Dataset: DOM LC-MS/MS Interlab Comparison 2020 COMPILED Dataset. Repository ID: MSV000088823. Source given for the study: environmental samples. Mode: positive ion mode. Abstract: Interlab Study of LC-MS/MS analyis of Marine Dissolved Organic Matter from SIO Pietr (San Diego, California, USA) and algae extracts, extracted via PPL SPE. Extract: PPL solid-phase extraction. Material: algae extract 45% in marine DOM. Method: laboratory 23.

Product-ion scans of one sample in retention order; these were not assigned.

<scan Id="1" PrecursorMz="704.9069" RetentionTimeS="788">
<mz_values>176.168 251.202 265.181 279.197 297.208 345.206 510.491 528.502 529.505 686.524</mz_values>
<intensity_values>7.0 100.0 19.8 6.2 28.3 6.7 5.0 82.9 28.7 7.3</intensity_values>
</scan>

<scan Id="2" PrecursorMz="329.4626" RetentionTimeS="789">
<mz_values>201.165 219.176 251.166 251.202 252.205 265.181 269.176 279.197 283.192 297.208</mz_values>
<intensity_values>18.0 23.2 41.7 32.9 5.7 8.9 100.0 4.7 41.2 10.4</intensity_values>
</scan>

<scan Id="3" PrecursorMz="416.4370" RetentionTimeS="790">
<mz_values>201.165 207.139 219.176 252.205 269.176 283.192 337.203 367.214 367.250 399.276</mz_values>
<intensity_values>9.6 4.7 11.4 4.3 100.0 50.1 6.0 4.5 4.4 4.5</intensity_values>
</scan>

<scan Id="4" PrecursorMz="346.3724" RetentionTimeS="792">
<mz_values>201.165 203.181 219.176 221.191 251.202 252.205 253.218 265.181 297.208 298.211</mz_values>
<intensity_values>10.0 10.8 17.2 17.6 100.0 17.5 12.1 29.3 49.6 9.1</intensity_values>
</scan>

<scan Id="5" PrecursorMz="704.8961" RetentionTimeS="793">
<mz_values>176.168 219.176 265.181 297.208 347.221 510.491 528.502 529.505 530.508 686.524</mz_values>
<intensity_values>8.4 6.6 15.2 6.2 4.5 6.0 100.0 34.4 6.6 10.4</intensity_values>
</scan>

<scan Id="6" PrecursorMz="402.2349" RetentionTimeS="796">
<mz_values>289.182 303.197 305.213 321.208 333.244 335.224 351.255 353.234 381.263 385.261</mz_values>
<intensity_values>7.5 6.8 12.1 16.2 7.3 15.6 6.9 20.7 100.0 5.4</intensity_values>
</scan>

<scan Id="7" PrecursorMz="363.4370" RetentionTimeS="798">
<mz_values>201.150 217.196 218.200 235.207 236.210 267.234 268.237 299.260 300.263 331.232</mz_values>
<intensity_values>5.7 59.5 10.0 82.2 15.0 30.0 5.2 100.0 19.1 7.1</intensity_values>
</scan>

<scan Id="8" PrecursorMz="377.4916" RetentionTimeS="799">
<mz_values>187.134 218.200 245.228 263.238 281.249 300.263 308.232 331.232 363.259 375.216</mz_values>
<intensity_values>2.2 6.1 7.4 9.7 2.4 4.4 2.9 2.3 100.0 10.1</intensity_values>
</scan>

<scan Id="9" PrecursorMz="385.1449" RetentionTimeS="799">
<mz_values>263.239 271.171 303.197 319.192 321.242 337.203 337.239 347.221 363.259 379.248</mz_values>
<intensity_values>40.6 35.7 41.5 36.1 100.0 35.1 43.7 35.4 46.0 33.3</intensity_values>
</scan>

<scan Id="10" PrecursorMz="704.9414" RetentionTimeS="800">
<mz_values>176.168 264.251 379.248 385.241 510.491 528.502 529.505 530.508 686.524 687.527</mz_values>
<intensity_values>8.3 3.3 4.6 5.5 6.1 100.0 34.7 5.2 9.6 3.4</intensity_values>
</scan>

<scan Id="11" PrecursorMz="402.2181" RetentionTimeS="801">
<mz_values>217.196 303.197 305.213 319.192 321.208 323.224 335.224 351.219 353.234 355.250</mz_values>
<intensity_values>34.0 35.4 55.0 49.3 30.4 44.1 100.0 51.5 40.6 30.0</intensity_values>
</scan>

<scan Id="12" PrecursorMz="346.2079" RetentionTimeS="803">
<mz_values>247.171 263.202 265.181 266.185 277.218 283.192 284.195 295.229 297.208 298.211</mz_values>
<intensity_values>7.5 12.7 64.5 10.6 9.6 100.0 15.8 11.6 59.2 11.3</intensity_values>
</scan>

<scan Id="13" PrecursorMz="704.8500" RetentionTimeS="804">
<mz_values>176.168 265.181 283.192 297.208 387.259 510.491 528.502 529.505 530.508 686.524</mz_values>
<intensity_values>8.3 9.1 6.4 7.4 6.2 6.6 100.0 33.3 6.0 10.4</intensity_values>
</scan>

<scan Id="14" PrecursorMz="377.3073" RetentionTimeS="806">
<mz_values>263.166 263.238 277.181 281.176 295.192 299.223 327.218 345.229 375.216 377.305</mz_values>
<intensity_values>41.6 39.4 39.5 34.1 99.4 41.3 49.5 39.4 100.0 37.6</intensity_values>
</scan>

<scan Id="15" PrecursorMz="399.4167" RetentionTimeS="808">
<mz_values>199.074 200.078 225.090 299.164 300.167 363.259</mz_values>
<intensity_values>48.1 3.5 2.7 100.0 14.1 13.1</intensity_values>
</scan>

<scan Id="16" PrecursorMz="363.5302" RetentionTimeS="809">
<mz_values>217.196 225.090 235.207 236.210 266.221 267.233 299.260 300.167 300.263 331.232</mz_values>
<intensity_values>74.6 14.7 100.0 21.7 21.4 42.8 79.8 17.7 14.3 19.9</intensity_values>
</scan>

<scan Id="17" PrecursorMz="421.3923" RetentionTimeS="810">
<mz_values>155.138 300.167 321.146 363.252 363.259 365.232 366.236 400.256 419.206 419.243</mz_values>
<intensity_values>11.0 51.2 42.2 7.4 51.0 100.0 13.2 13.9 7.2 10.6</intensity_values>
</scan>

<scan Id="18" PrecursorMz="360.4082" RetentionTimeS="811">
<mz_values>217.196 233.191 235.207 265.218 266.221 267.233 279.197 299.260 311.224 331.232</mz_values>
<intensity_values>58.3 14.4 100.0 52.1 10.2 55.0 10.1 63.9 21.0 10.0</intensity_values>
</scan>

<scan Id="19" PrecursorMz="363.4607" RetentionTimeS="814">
<mz_values>217.196 218.200 235.207 236.211 267.234 268.237 299.206 299.260 300.263 331.232</mz_values>
<intensity_values>44.4 7.6 100.0 17.9 59.4 10.1 4.6 59.9 11.4 12.7</intensity_values>
</scan>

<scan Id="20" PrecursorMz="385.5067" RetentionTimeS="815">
<mz_values>235.207 267.234 291.234 300.263 321.208 321.242 322.245 349.237 350.240 383.206</mz_values>
<intensity_values>21.5 53.7 18.3 15.3 18.0 100.0 18.7 51.6 9.6 15.2</intensity_values>
</scan>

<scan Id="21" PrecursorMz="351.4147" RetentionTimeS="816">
<mz_values>195.124 235.207 267.234 268.237 287.166 288.169 319.192 319.229 320.196 349.237</mz_values>
<intensity_values>11.2 100.0 29.4 8.3 50.5 10.3 64.8 9.3 13.8 16.9</intensity_values>
</scan>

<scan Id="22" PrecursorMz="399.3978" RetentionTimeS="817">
<mz_values>199.074 271.156 272.159 287.166 299.163 335.187 342.245 351.219 370.251 383.281</mz_values>
<intensity_values>17.7 100.0 13.6 11.8 13.8 20.1 16.4 13.9 19.6 33.0</intensity_values>
</scan>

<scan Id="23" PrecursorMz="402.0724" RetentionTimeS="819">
<mz_values>351.219 351.253 353.232 357.266 360.277 363.259 365.232 367.248 379.248 394.238</mz_values>
<intensity_values>100.0 40.9 41.1 55.8 48.9 86.5 43.9 44.3 53.3 38.2</intensity_values>
</scan>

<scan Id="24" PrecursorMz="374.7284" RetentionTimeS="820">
<mz_values>275.202 279.233 293.213 307.229 309.244 325.239 327.195 357.266 363.259 373.201</mz_values>
<intensity_values>45.7 74.0 57.2 100.0 70.9 64.5 39.7 43.3 46.2 49.8</intensity_values>
</scan>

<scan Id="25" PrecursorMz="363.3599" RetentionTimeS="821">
<mz_values>217.196 235.207 249.186 277.218 279.234 281.213 299.260 307.229 361.200 361.237</mz_values>
<intensity_values>53.5 46.8 39.2 29.3 44.5 100.0 29.5 56.0 42.7 73.7</intensity_values>
</scan>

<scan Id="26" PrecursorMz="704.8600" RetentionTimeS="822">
<mz_values>176.168 281.213 363.216 365.232 510.491 528.501 529.505 530.508 686.524 687.528</mz_values>
<intensity_values>8.2 4.8 8.0 20.7 7.7 100.0 36.7 5.5 9.6 4.4</intensity_values>
</scan>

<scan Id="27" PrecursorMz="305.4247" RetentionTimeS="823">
<mz_values>151.097 161.097 227.181 237.165 245.191 255.176 273.186 274.190 275.202 291.255</mz_values>
<intensity_values>24.3 10.5 6.6 6.4 30.0 13.9 100.0 19.4 8.7 12.8</intensity_values>
</scan>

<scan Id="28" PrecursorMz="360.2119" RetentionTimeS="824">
<mz_values>249.186 279.197 280.201 281.213 295.192 297.208 298.211 311.224 312.227 335.281</mz_values>
<intensity_values>9.8 95.8 16.3 22.7 10.3 100.0 18.4 68.6 13.2 32.5</intensity_values>
</scan>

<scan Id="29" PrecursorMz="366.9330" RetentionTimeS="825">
<mz_values>177.128 305.213 311.224 317.213 321.208 336.219 341.234 363.216 365.232 365.268</mz_values>
<intensity_values>3.2 3.9 10.0 2.7 3.1 3.8 5.5 8.2 100.0 5.1</intensity_values>
</scan>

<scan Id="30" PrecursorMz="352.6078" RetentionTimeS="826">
<mz_values>195.124 273.186 277.182 289.182 291.197 303.197 305.213 321.208 335.281 350.240</mz_values>
<intensity_values>21.0 26.3 20.5 80.4 30.2 22.1 25.2 35.1 32.1 100.0</intensity_values>
</scan>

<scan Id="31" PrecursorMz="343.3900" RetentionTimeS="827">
<mz_values>193.123 211.134 225.150 249.186 277.218 279.197 281.213 295.228 297.208 309.244</mz_values>
<intensity_values>22.0 31.8 28.8 100.0 92.7 45.3 66.4 43.0 39.9 50.0</intensity_values>
</scan>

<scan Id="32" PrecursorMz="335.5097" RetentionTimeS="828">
<mz_values>163.113 193.123 197.059 211.134 273.187 281.213 295.229 297.208 305.213 333.242</mz_values>
<intensity_values>37.1 44.0 35.6 46.6 97.5 70.1 88.9 37.4 100.0 31.2</intensity_values>
</scan>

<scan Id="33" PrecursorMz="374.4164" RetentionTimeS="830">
<mz_values>249.223 275.202 279.234 280.237 281.249 293.213 307.229 325.239 326.243 357.266</mz_values>
<intensity_values>10.2 10.5 95.5 19.0 10.0 48.0 15.8 100.0 20.3 12.9</intensity_values>
</scan>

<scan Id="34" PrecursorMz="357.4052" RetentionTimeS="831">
<mz_values>229.196 247.207 275.202 279.197 279.234 293.213 297.208 307.229 311.224 325.239</mz_values>
<intensity_values>9.9 10.7 27.2 11.9 36.3 32.2 17.7 21.2 15.6 100.0</intensity_values>
</scan>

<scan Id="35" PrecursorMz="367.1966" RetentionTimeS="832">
<mz_values>249.186 281.213 293.213 303.197 305.213 319.192 325.239 327.080 365.232 365.268</mz_values>
<intensity_values>23.7 37.6 11.6 10.6 12.1 11.8 60.4 16.6 100.0 30.9</intensity_values>
</scan>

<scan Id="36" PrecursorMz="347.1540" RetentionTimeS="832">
<mz_values>187.134 203.129 249.186 263.202 278.221 279.197 279.234 281.213 297.208 345.205</mz_values>
<intensity_values>17.8 18.0 100.0 14.0 22.0 15.9 15.0 60.1 16.2 27.5</intensity_values>
</scan>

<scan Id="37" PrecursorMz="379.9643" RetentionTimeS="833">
<mz_values>190.126 293.213 321.205 331.192 347.221 349.200 349.237 367.190 378.235 378.267</mz_values>
<intensity_values>4.4 4.1 3.9 4.2 11.0 5.8 100.0 5.4 17.5 4.1</intensity_values>
</scan>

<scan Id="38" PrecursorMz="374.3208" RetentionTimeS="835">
<mz_values>217.196 247.207 279.234 280.237 293.213 307.229 325.239 337.237 357.266 361.280</mz_values>
<intensity_values>18.9 23.5 100.0 20.1 30.4 35.7 55.9 18.6 26.7 25.1</intensity_values>
</scan>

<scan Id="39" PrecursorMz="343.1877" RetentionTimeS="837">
<mz_values>251.202 261.186 277.218 279.197 280.200 281.213 295.228 297.208 298.211 309.244</mz_values>
<intensity_values>10.8 18.6 41.5 100.0 10.9 10.5 14.4 84.8 17.9 27.0</intensity_values>
</scan>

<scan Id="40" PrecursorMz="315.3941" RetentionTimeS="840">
<mz_values>155.108 185.118 187.134 203.129 205.196 215.181 233.191 251.202 252.206 283.229</mz_values>
<intensity_values>13.8 6.7 21.2 15.2 4.9 14.9 21.2 100.0 17.7 15.6</intensity_values>
</scan>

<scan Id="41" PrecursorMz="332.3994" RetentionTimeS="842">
<mz_values>185.118 187.134 203.129 215.181 217.196 233.191 251.202 252.205 283.228 284.232</mz_values>
<intensity_values>12.6 26.7 27.7 22.7 11.0 11.8 100.0 19.6 88.8 19.7</intensity_values>
</scan>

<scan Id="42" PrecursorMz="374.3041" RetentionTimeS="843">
<mz_values>231.212 249.223 279.233 283.228 293.213 307.229 308.232 311.224 313.276 325.239</mz_values>
<intensity_values>46.9 64.7 100.0 84.7 46.0 60.2 30.8 40.4 37.9 71.1</intensity_values>
</scan>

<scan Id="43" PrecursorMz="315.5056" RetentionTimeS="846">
<mz_values>171.103 189.113 205.196 215.181 217.196 233.191 235.207 251.202 252.205 283.229</mz_values>
<intensity_values>28.1 62.7 75.0 58.6 33.0 60.6 18.6 100.0 17.4 37.6</intensity_values>
</scan>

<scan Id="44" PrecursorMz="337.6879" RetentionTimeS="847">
<mz_values>205.196 217.196 233.191 251.202 275.202 289.218 305.213 307.229 315.255 316.258</mz_values>
<intensity_values>5.2 4.0 4.2 16.3 8.2 4.7 6.8 8.3 100.0 8.7</intensity_values>
</scan>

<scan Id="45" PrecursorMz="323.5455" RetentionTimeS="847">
<mz_values>153.092 193.123 203.129 245.191 263.202 273.186 275.202 291.197 292.201 293.213</mz_values>
<intensity_values>13.0 13.3 14.4 20.9 11.2 13.9 11.4 100.0 20.2 20.6</intensity_values>
</scan>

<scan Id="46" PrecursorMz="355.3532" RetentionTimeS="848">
<mz_values>211.134 263.202 291.197 291.234 292.201 293.213 309.244 311.223 323.224 324.227</mz_values>
<intensity_values>11.8 11.8 100.0 25.0 18.6 36.0 14.2 13.2 59.8 12.7</intensity_values>
</scan>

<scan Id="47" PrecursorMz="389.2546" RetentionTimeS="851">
<mz_values>243.212 261.223 293.249 294.253 307.229 339.255 340.258 355.250 363.253 374.293</mz_values>
<intensity_values>21.4 23.1 78.6 15.8 51.7 100.0 21.5 18.7 17.4 28.2</intensity_values>
</scan>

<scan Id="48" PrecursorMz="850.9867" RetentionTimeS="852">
<mz_values>293.249 339.255 355.072 356.071 371.103 445.123 503.110 815.219 816.219 817.217</mz_values>
<intensity_values>29.4 46.2 100.0 22.1 66.6 64.9 29.0 44.2 38.0 31.6</intensity_values>
</scan>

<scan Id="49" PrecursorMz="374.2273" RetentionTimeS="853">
<mz_values>265.218 277.218 291.234 293.213 309.244 311.223 323.260 325.239 326.243 372.282</mz_values>
<intensity_values>25.3 21.3 29.1 67.5 36.4 93.4 24.7 100.0 22.3 27.1</intensity_values>
</scan>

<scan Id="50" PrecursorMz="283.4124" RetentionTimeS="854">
<mz_values>149.133 159.118 163.149 173.133 205.196 206.200 215.181 216.184 233.191 251.202</mz_values>
<intensity_values>13.2 9.9 4.7 6.7 100.0 14.8 39.6 7.0 31.9 24.5</intensity_values>
</scan>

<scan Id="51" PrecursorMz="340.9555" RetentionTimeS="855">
<mz_values>203.129 205.196 233.191 263.238 275.202 277.218 291.234 307.229 309.244 339.253</mz_values>
<intensity_values>16.7 18.3 19.1 7.6 13.5 17.4 33.3 20.0 14.3 100.0</intensity_values>
</scan>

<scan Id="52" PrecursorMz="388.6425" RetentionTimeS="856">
<mz_values>263.239 293.249 294.253 295.265 307.229 309.244 327.291 339.255 341.271 358.297</mz_values>
<intensity_values>33.0 100.0 20.6 21.6 39.8 25.4 22.7 64.2 26.9 24.5</intensity_values>
</scan>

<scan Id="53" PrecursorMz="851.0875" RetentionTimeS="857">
<mz_values>355.072 356.071 371.103 389.114 429.091 445.123 503.110 815.218 816.219 817.217</mz_values>
<intensity_values>100.0 22.8 63.5 17.6 15.9 60.4 27.4 40.0 31.6 26.3</intensity_values>
</scan>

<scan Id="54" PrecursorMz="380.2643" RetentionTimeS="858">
<mz_values>177.113 195.124 196.127 293.249 356.072 363.313 371.103</mz_values>
<intensity_values>4.3 100.0 10.9 2.5 2.5 6.1 9.3</intensity_values>
</scan>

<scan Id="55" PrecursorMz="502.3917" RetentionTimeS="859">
<mz_values>196.127 291.197 291.234 309.244 323.224 359.208 371.103 381.263 485.350 486.353</mz_values>
<intensity_values>47.3 11.5 21.3 22.7 25.6 33.6 66.9 51.7 100.0 29.3</intensity_values>
</scan>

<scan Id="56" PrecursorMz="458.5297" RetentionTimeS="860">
<mz_values>315.182 361.276 377.271 379.250 391.286 393.302 409.297 411.313 441.324 442.327</mz_values>
<intensity_values>77.1 29.0 44.5 27.0 34.7 35.1 35.3 42.0 100.0 28.4</intensity_values>
</scan>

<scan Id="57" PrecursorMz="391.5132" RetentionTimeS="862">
<mz_values>245.228 263.239 264.242 295.265 327.291 328.295 349.297 385.295 388.308 389.232</mz_values>
<intensity_values>61.7 94.7 16.9 29.1 100.0 20.3 25.9 16.8 52.0 20.1</intensity_values>
</scan>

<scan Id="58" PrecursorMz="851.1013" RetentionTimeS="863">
<mz_values>355.072 356.071 371.103 389.114 429.091 445.123 503.110 815.218 816.219 817.217</mz_values>
<intensity_values>100.0 22.4 67.8 18.3 17.1 62.9 28.2 43.9 35.5 28.0</intensity_values>
</scan>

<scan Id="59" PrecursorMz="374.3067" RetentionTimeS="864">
<mz_values>293.213 311.223 312.227 325.239 326.243 355.072 356.072 357.069 371.103 372.107</mz_values>
<intensity_values>33.3 100.0 18.8 54.4 12.2 30.0 13.2 16.5 87.6 17.5</intensity_values>
</scan>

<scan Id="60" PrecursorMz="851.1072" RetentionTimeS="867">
<mz_values>355.072 356.071 371.104 389.114 445.123 503.111 815.219 816.220 817.218 818.218</mz_values>
<intensity_values>100.0 24.0 68.3 18.4 65.0 29.2 56.3 46.9 37.4 18.8</intensity_values>
</scan>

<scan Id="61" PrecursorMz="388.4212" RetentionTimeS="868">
<mz_values>223.065 293.249 305.213 306.216 307.229 325.239 339.255 355.072 371.103 381.263</mz_values>
<intensity_values>4.5 5.2 18.2 5.3 10.5 7.1 14.0 62.2 100.0 7.9</intensity_values>
</scan>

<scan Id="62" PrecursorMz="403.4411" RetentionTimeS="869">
<mz_values>157.087 291.197 305.213 307.265 321.244 323.224 335.260 353.271 355.072 371.103</mz_values>
<intensity_values>8.3 11.2 13.7 30.3 14.2 35.8 13.6 32.3 11.4 100.0</intensity_values>
</scan>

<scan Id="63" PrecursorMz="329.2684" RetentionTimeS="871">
<mz_values>155.108 155.144 187.134 203.129 229.196 247.207 261.223 265.218 266.221 279.233</mz_values>
<intensity_values>23.7 29.6 28.1 37.3 20.6 25.9 45.9 100.0 19.3 59.9</intensity_values>
</scan>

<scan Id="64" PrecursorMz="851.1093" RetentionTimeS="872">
<mz_values>355.072 356.071 371.104 389.114 445.123 503.111 815.219 816.220 817.218 818.218</mz_values>
<intensity_values>100.0 23.5 69.0 18.2 64.2 29.1 55.7 46.3 36.6 19.1</intensity_values>
</scan>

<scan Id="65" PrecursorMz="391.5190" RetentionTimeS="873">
<mz_values>245.228 246.231 263.239 264.242 279.234 295.265 327.237 327.291 328.295 359.264</mz_values>
<intensity_values>55.7 10.3 98.0 18.0 8.5 38.2 12.4 100.0 19.2 32.6</intensity_values>
</scan>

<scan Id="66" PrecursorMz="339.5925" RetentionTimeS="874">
<mz_values>151.113 165.128 179.144 257.192 275.202 277.218 299.063 307.229 309.244 328.295</mz_values>
<intensity_values>12.3 15.7 28.3 12.2 42.2 100.0 14.6 29.6 32.4 67.6</intensity_values>
</scan>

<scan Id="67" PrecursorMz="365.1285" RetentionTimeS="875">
<mz_values>179.144 277.218 278.221 282.216 307.226 328.295 335.260 341.268 363.253 363.289</mz_values>
<intensity_values>6.8 20.7 3.9 9.7 11.0 6.0 4.9 7.2 100.0 5.5</intensity_values>
</scan>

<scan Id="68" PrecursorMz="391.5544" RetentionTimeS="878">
<mz_values>245.228 263.239 264.242 295.265 296.268 307.226 309.244 327.291 328.295 359.264</mz_values>
<intensity_values>49.0 100.0 18.8 45.1 9.6 16.3 10.2 66.9 13.4 12.4</intensity_values>
</scan>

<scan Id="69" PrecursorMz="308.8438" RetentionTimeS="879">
<mz_values>151.113 161.133 179.144 241.197 245.228 259.207 277.218 278.221 295.265 307.226</mz_values>
<intensity_values>5.8 5.9 14.8 8.2 26.4 7.9 50.2 9.0 8.9 100.0</intensity_values>
</scan>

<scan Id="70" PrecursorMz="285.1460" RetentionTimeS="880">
<mz_values>161.133 175.149 179.144 207.212 217.196 218.200 235.207 245.228 253.218 271.228</mz_values>
<intensity_values>22.0 15.3 11.8 18.0 100.0 15.8 41.9 22.9 21.2 26.4</intensity_values>
</scan>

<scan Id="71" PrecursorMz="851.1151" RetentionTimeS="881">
<mz_values>355.072 356.071 371.103 389.114 429.091 445.123 503.110 815.218 816.219 817.217</mz_values>
<intensity_values>100.0 24.0 66.4 18.2 18.0 65.3 30.6 42.5 33.8 27.9</intensity_values>
</scan>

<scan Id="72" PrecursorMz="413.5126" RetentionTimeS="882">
<mz_values>281.053 307.226 349.273 350.277 355.072 367.286 372.105 373.100 389.114 411.274</mz_values>
<intensity_values>4.2 10.9 50.2 10.5 100.0 7.9 10.3 11.2 20.9 4.5</intensity_values>
</scan>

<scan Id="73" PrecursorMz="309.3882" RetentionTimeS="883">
<mz_values>185.118 185.134 203.129 207.139 221.155 241.197 259.207 277.218 278.221 307.226</mz_values>
<intensity_values>5.0 4.4 10.2 4.6 4.8 14.9 10.4 100.0 19.5 9.0</intensity_values>
</scan>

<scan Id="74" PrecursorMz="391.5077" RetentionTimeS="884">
<mz_values>245.228 263.239 264.242 277.218 295.265 296.268 307.226 309.244 327.291 359.264</mz_values>
<intensity_values>35.6 66.1 11.7 100.0 34.7 7.0 6.9 18.7 30.0 8.2</intensity_values>
</scan>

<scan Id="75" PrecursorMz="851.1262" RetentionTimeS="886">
<mz_values>331.226 355.072 356.071 371.103 429.091 445.123 503.110 815.218 816.219 817.217</mz_values>
<intensity_values>45.8 100.0 23.3 64.5 17.5 61.5 28.8 34.6 27.6 23.4</intensity_values>
</scan>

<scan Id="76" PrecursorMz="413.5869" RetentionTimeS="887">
<mz_values>321.281 349.273 355.072 357.069 367.286 371.103 372.107 373.083 374.082 393.263</mz_values>
<intensity_values>4.8 12.0 100.0 13.1 6.5 97.8 11.1 12.5 3.5 6.5</intensity_values>
</scan>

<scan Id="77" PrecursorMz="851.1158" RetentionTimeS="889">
<mz_values>355.072 356.071 371.103 395.279 429.091 445.123 503.110 815.219 816.219 817.217</mz_values>
<intensity_values>100.0 23.6 64.2 19.9 16.8 62.3 27.9 46.5 37.8 30.8</intensity_values>
</scan>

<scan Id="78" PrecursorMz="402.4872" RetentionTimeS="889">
<mz_values>217.145 307.265 309.244 321.244 339.255 353.271 356.071 363.253 374.292 379.248</mz_values>
<intensity_values>37.1 94.3 30.0 60.8 56.9 100.0 26.8 31.1 34.6 59.5</intensity_values>
</scan>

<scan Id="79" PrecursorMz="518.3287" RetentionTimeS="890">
<mz_values>233.122 265.112 307.265 309.139 309.244 321.175 322.178 355.286 389.114 483.265</mz_values>
<intensity_values>9.7 14.2 8.7 10.7 14.5 100.0 13.4 8.8 9.6 11.1</intensity_values>
</scan>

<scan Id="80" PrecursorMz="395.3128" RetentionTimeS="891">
<mz_values>195.124 255.124 277.218 309.244 310.248 345.221 377.328 378.332 393.263 393.300</mz_values>
<intensity_values>4.6 2.8 5.7 9.7 2.0 2.2 8.8 2.0 100.0 3.7</intensity_values>
</scan>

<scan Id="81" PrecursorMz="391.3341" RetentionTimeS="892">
<mz_values>277.218 290.221 308.232 309.244 310.248 325.239 326.243 340.258 377.328 389.268</mz_values>
<intensity_values>47.6 15.4 49.2 97.5 20.3 17.2 100.0 58.3 39.5 16.5</intensity_values>
</scan>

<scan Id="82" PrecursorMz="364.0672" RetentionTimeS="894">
<mz_values>183.136 279.234 309.244 312.263 333.242 341.271 343.286 344.290 349.237 359.301</mz_values>
<intensity_values>7.3 4.3 12.5 5.8 10.1 28.0 100.0 15.1 6.7 29.7</intensity_values>
</scan>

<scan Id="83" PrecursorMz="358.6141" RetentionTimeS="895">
<mz_values>169.123 201.150 215.165 229.181 277.218 279.233 280.237 309.244 311.260 340.287</mz_values>
<intensity_values>13.8 51.8 43.9 21.1 67.4 100.0 14.6 54.3 73.1 34.5</intensity_values>
</scan>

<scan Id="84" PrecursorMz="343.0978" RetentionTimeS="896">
<mz_values>169.123 201.150 202.153 215.165 231.160 243.212 261.223 279.234 280.237 311.260</mz_values>
<intensity_values>45.0 51.4 6.3 12.9 10.9 7.6 17.7 100.0 17.9 12.8</intensity_values>
</scan>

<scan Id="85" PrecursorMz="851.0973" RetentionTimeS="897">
<mz_values>169.123 201.150 355.072 356.071 371.103 445.123 503.110 815.219 816.219 817.217</mz_values>
<intensity_values>23.5 35.9 100.0 22.5 70.0 62.1 27.2 48.1 39.6 31.0</intensity_values>
</scan>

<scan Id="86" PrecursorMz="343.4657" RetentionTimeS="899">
<mz_values>155.108 169.123 187.134 201.150 202.153 243.212 261.223 279.234 280.237 311.260</mz_values>
<intensity_values>7.8 54.7 15.0 75.9 9.5 8.6 20.6 100.0 19.7 12.6</intensity_values>
</scan>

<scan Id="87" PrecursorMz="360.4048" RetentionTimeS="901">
<mz_values>155.108 187.134 188.137 201.150 203.129 261.223 279.233 280.237 311.260 312.263</mz_values>
<intensity_values>11.5 84.0 8.9 14.3 14.8 9.8 91.7 17.8 100.0 21.8</intensity_values>
</scan>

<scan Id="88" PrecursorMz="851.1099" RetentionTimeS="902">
<mz_values>201.150 203.129 280.237 355.072 371.103 445.123 503.110 815.219 816.219 817.217</mz_values>
<intensity_values>26.6 42.4 49.5 100.0 74.9 69.2 33.6 65.6 49.4 41.6</intensity_values>
</scan>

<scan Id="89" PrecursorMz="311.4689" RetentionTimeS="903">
<mz_values>161.133 173.133 183.139 203.129 233.228 243.212 261.223 277.218 279.233 280.237</mz_values>
<intensity_values>12.2 13.7 24.2 14.9 13.0 32.5 56.8 23.6 100.0 19.7</intensity_values>
</scan>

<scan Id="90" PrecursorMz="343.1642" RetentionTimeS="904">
<mz_values>155.108 185.118 187.134 203.129 243.212 261.223 279.234 280.237 311.260 341.268</mz_values>
<intensity_values>2.6 2.5 7.1 6.8 4.3 8.2 52.1 10.0 11.9 100.0</intensity_values>
</scan>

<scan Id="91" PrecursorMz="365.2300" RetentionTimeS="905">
<mz_values>183.136 195.124 261.223 341.268 342.272 360.313</mz_values>
<intensity_values>5.0 3.4 9.8 100.0 26.0 15.0</intensity_values>
</scan>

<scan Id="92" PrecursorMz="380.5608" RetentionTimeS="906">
<mz_values>177.113 195.124 196.127 257.249 319.265 363.313 364.316 365.268 366.272</mz_values>
<intensity_values>9.3 34.7 2.7 8.3 3.0 100.0 22.1 64.6 27.0</intensity_values>
</scan>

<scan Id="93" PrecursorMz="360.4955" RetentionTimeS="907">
<mz_values>177.113 187.134 195.124 203.129 257.249 261.223 279.233 280.237 311.260 312.263</mz_values>
<intensity_values>12.8 28.4 14.2 32.3 11.4 11.5 92.2 20.6 100.0 21.5</intensity_values>
</scan>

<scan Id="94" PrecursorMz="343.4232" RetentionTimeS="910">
<mz_values>157.160 171.103 189.113 233.228 243.212 261.223 279.234 280.237 311.260 341.268</mz_values>
<intensity_values>32.6 24.3 50.5 57.2 44.2 56.6 100.0 20.6 38.6 16.2</intensity_values>
</scan>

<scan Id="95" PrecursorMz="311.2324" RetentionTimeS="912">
<mz_values>169.123 173.133 183.139 189.113 233.228 243.212 259.207 261.223 279.234 280.237</mz_values>
<intensity_values>29.5 9.8 45.1 10.9 22.0 37.9 10.1 47.0 100.0 20.3</intensity_values>
</scan>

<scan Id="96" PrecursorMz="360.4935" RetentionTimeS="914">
<mz_values>157.160 171.103 189.113 261.223 263.238 279.233 280.237 311.260 312.263 327.291</mz_values>
<intensity_values>37.9 14.9 41.8 15.5 19.5 68.3 21.1 100.0 20.5 14.9</intensity_values>
</scan>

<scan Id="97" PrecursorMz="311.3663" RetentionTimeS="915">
<mz_values>173.134 183.139 219.212 231.212 233.228 243.212 251.238 261.223 279.234 280.237</mz_values>
<intensity_values>8.2 48.7 8.7 9.7 15.0 23.9 9.1 38.5 100.0 19.0</intensity_values>
</scan>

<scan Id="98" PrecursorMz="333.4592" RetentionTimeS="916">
<mz_values>167.123 173.134 219.212 243.212 279.234 280.237 301.239 303.234 311.260 331.226</mz_values>
<intensity_values>6.8 6.8 5.0 22.5 100.0 14.8 6.9 16.8 5.1 54.3</intensity_values>
</scan>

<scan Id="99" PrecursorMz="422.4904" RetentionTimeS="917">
<mz_values>217.196 235.207 236.210 267.233 268.237 279.234 334.245 367.284 373.243 374.246</mz_values>
<intensity_values>25.5 63.4 11.8 100.0 14.5 9.2 78.9 19.8 54.1 9.7</intensity_values>
</scan>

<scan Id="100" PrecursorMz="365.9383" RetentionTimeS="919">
<mz_values>176.970 184.144 217.196 235.207 263.238 275.202 279.233 333.245 334.245 364.256</mz_values>
<intensity_values>26.6 34.2 26.1 43.0 41.6 23.9 51.1 58.1 100.0 55.6</intensity_values>
</scan>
